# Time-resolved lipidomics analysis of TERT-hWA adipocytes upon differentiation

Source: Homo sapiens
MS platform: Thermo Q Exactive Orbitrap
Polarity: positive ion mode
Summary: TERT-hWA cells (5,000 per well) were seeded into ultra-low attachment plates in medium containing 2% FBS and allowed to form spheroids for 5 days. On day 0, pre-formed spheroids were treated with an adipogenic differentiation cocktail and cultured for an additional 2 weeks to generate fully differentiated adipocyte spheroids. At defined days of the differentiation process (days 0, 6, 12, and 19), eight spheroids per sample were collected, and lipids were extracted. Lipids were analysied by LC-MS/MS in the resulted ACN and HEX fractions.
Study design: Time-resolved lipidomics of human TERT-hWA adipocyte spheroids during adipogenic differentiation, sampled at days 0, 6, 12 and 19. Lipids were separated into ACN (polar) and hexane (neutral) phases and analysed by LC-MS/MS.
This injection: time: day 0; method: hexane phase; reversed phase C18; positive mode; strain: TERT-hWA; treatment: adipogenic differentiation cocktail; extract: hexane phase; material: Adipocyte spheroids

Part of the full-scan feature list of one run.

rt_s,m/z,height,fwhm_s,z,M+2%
1617,529.4623,6.2e4,64,-,-
1617,688.2014,6.1e4,16,-,-
1617,267.2687,6.0e4,109,-,-
1617,386.9191,5.8e4,16,-,-
1617,538.1464,5.1e4,53,-,-
1617,378.3213,4.9e4,35,-,-
1619,257.1903,1.7e5,701,-,-
1619,329.1576,1.7e5,586,-,-
1619,336.2021,1.3e5,650,-,-
1619,290.1962,7.4e4,178,-,-
1619,341.9301,6.7e4,133,-,-
1619,405.3003,5.8e4,48,-,-
1619,302.1595,5.3e4,24,-,-
1619,297.2055,4.8e4,16,-,-
1619,329.2109,4.8e4,24,-,-
1622,277.1418,1.2e5,626,-,-
1622,271.1533,1.1e5,893,-,-
1622,531.4783,1.1e5,435,-,-
1622,407.2797,8.4e4,629,-,-
1622,553.1986,7.9e4,707,-,-
1622,419.3523,6.8e4,143,-,-
1622,281.2112,5.7e4,103,-,-
1625,255.2322,1.9e5,866,-,-
1625,459.3030,1.9e5,704,-,-
1625,356.2796,1.5e5,595,-,-
1625,476.4190,9.6e4,398,-,-
1625,761.2216,7.3e4,584,-,-
1625,456.2305,6.2e4,255,-,-
1625,301.1636,6.2e4,167,-,-
1625,418.2440,5.7e4,29,-,-
1625,497.3982,5.6e4,42,-,-
1625,402.3582,5.4e4,42,-,-
1625,263.1641,4.8e4,45,-,-
1627,318.1915,2.1e5,765,-,-
1627,335.2216,1.5e5,709,-,-
1627,287.9619,1.2e5,425,-,-
1627,538.1641,7.2e4,589,-,-
1627,672.5263,5.7e4,125,-,-
1627,374.2176,5.3e4,53,-,-
1627,258.2070,5.3e4,19,-,-
1627,405.8494,5.2e4,16,-,-
1630,265.2167,1.8e5,720,-,-
1630,252.9976,1.6e5,698,-,-
1630,269.1750,1.2e5,701,-,-
1630,304.1759,1.2e5,701,-,-
1630,351.3305,9.9e4,776,-,-
1630,253.2165,8.7e4,792,-,-
1630,362.2276,7.4e4,435,-,-
1630,273.1391,5.5e4,85,-,-
1630,346.0321,5.2e4,24,-,-
1630,494.4116,4.9e4,21,-,-
1632,299.2584,9.2e4,650,-,-
1632,464.2935,8.6e4,768,-,-
1632,388.8596,7.4e4,223,-,-
1632,258.1705,7.3e4,685,-,-
1632,516.4271,7.1e4,268,-,-
1632,751.5629,6.3e4,45,-,-
1632,562.5207,6.2e4,58,-,-
1632,323.1822,5.7e4,19,-,-
1632,498.4009,5.5e4,61,-,-
1632,279.1945,5.5e4,148,-,-
1632,524.3958,5.2e4,27,-,-
1632,415.8780,5.2e4,21,-,-
1632,415.3170,5.0e4,16,-,-
1632,399.2501,5.0e4,21,-,-
1632,279.1435,5.0e4,29,-,-
1635,283.1157,1.3e5,589,-,-
1635,290.1602,1.1e5,658,-,-
1635,320.2072,1.0e5,741,-,-
1635,357.9194,7.5e4,347,-,-
1635,338.3420,6.5e4,122,-,-
1635,328.2485,5.6e4,58,-,-
1638,428.1995,1.6e5,797,-,-
1638,284.2952,1.6e5,998,-,-
1638,411.1728,1.3e5,736,-,-
1638,281.1653,1.3e5,664,-,-
1638,537.1674,1.3e5,637,-,-
1638,261.2429,1.2e5,704,-,-
1638,469.3937,1.1e5,741,-,-
1638,302.1966,1.1e5,1171,-,-
1638,391.3113,7.1e4,446,-,-
1638,391.2642,6.1e4,40,-,-
1638,332.8402,6.1e4,151,-,-
1638,586.4539,5.4e4,42,-,-
1640,370.1290,1.8e5,685,-,-
1640,281.2478,1.3e5,723,-,-
1640,332.2067,1.3e5,744,-,-
1640,313.2740,1.2e5,731,-,-
1640,295.2270,1.1e5,744,-,-
1640,278.1318,8.3e4,731,-,-
1640,613.1839,8.0e4,475,-,-
1640,380.2285,7.3e4,294,-,-
1640,297.2793,7.3e4,546,-,-
1640,271.2272,6.7e4,584,-,-
1640,304.2125,5.5e4,120,-,-
1643,546.3438,1.7e5,677,-,-
1643,315.1500,8.6e4,674,-,-
1643,346.2227,7.9e4,1308,-,-
1643,551.5148,5.9e4,50,-,-
1643,408.3326,4.6e4,13,-,-
